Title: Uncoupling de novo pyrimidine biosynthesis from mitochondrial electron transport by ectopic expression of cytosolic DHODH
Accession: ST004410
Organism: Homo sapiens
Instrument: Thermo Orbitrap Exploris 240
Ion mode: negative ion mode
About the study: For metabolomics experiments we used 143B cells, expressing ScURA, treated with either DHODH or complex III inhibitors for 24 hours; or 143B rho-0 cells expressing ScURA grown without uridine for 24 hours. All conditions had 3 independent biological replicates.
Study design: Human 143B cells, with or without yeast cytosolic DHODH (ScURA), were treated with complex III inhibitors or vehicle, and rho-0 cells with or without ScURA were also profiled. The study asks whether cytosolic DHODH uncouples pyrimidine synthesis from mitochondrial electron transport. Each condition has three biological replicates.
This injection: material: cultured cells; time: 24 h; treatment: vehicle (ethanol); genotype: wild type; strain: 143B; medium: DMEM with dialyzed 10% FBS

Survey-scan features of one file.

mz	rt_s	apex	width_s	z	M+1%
493.785	886	8.4e5	6	1	47
556.752	886	7.4e5	9	-	-
399.829	886	7.3e5	7	-	-
610.720	886	7.1e5	9	-	-
304.870	886	6.7e5	12	-	-
721.687	886	5.7e5	5	-	-
300.872	886	5.3e5	12	-	-
798.631	886	5.1e5	7	-	-
501.772	886	4.9e5	6	-	-
713.700	886	4.7e5	7	-	-
638.736	886	4.3e5	9	-	-
433.317	886	4.0e5	5	-	-
784.655	886	3.5e5	5	-	-
502.770	886	3.5e5	6	-	-
612.718	886	3.2e5	7	-	-
206.946	886	2.5e5	6	-	-
616.754	886	2.4e5	7	-	-
822.649	886	2.1e5	6	-	-
488.808	886	2.1e5	5	-	-
174.957	887	2.1e6	8	-	-
440.802	887	1.4e6	7	1	33
344.861	887	9.3e5	10	-	-
596.745	887	4.5e5	7	-	-
615.723	887	4.5e5	6	-	-
572.726	887	4.4e5	9	-	-
473.811	887	3.9e5	10	-	-
657.714	887	3.5e5	6	-	-
449.788	887	3.3e5	9	-	-
407.816	887	3.2e5	5	-	-
340.858	887	3.2e5	11	-	-
372.348	887	2.9e5	6	-	-
404.825	887	2.8e5	10	-	-
282.888	887	2.5e5	7	-	-
760.675	887	2.3e5	7	-	-
708.641	887	1.8e5	9	-	-
464.763	888	2.1e6	9	-	-
504.756	888	1.3e6	8	-	-
676.692	888	1.2e6	7	1	23
118.958	888	1.1e6	9	-	-
205.917	888	6.3e5	14	-	-
400.789	888	4.8e5	6	-	-
607.736	888	4.5e5	8	-	-
216.916	888	4.2e5	9	-	-
506.754	888	4.2e5	7	-	-
654.710	888	4.2e5	10	-	-
668.705	888	4.0e5	10	-	-
162.948	888	3.8e5	8	-	-
388.851	888	3.7e5	8	-	-
161.958	888	3.6e5	11	-	-
564.720	888	3.3e5	7	-	-
626.694	888	3.2e5	5	-	-
74.968	888	3.0e5	11	-	-
608.735	888	3.0e5	6	-	-
387.820	888	2.9e5	10	-	-
380.832	888	2.7e5	6	-	-
141.974	888	2.5e5	18	-	-
119.002	888	2.0e5	14	-	-
89.043	888	1.8e5	20	-	-
570.728	889	1.7e6	10	-	-
194.908	889	1.6e6	10	-	-
198.905	889	1.4e6	11	-	-
398.791	889	1.4e6	9	-	-
344.823	889	1.1e6	7	-	-
384.815	889	1.1e6	10	-	-
490.780	889	7.3e5	9	-	-
97.984	889	6.3e5	13	-	-
238.859	889	5.6e5	9	-	-
480.737	889	5.4e5	7	-	-
426.807	889	4.4e5	9	-	-
520.730	889	3.8e5	9	-	-
206.918	889	3.3e5	7	-	-
414.765	889	3.0e5	9	-	-
328.856	889	2.8e5	15	-	-
179.937	889	2.5e5	9	-	-
478.770	889	1.9e5	8	-	-
732.659	889	1.8e5	8	-	-
236.861	890	2.2e6	9	-	-
154.915	890	1.4e6	12	-	-
358.799	890	1.0e6	7	-	-
278.852	890	8.6e5	11	-	-
548.746	890	8.6e5	10	-	-
586.702	890	6.2e5	7	-	-
466.761	890	5.4e5	9	-	-
292.828	890	3.8e5	8	-	-
360.797	890	3.8e5	7	-	-
202.940	890	3.8e5	11	-	-
814.605	890	3.4e5	7	-	-
442.781	890	3.1e5	6	-	-
396.825	890	2.9e5	15	-	-
456.776	890	2.6e5	10	-	-
718.683	890	2.5e5	11	-	-
670.684	890	1.6e5	5	-	-
129.056	890	1.4e5	9	-	-
320.844	891	6.6e5	10	-	-
184.929	891	5.1e5	12	-	-
234.895	891	3.8e5	16	-	-
290.861	891	3.3e5	10	-	-
252.905	891	2.9e5	19	-	-
623.710	891	2.5e5	11	-	-
430.993	891	2.1e5	26	-	-
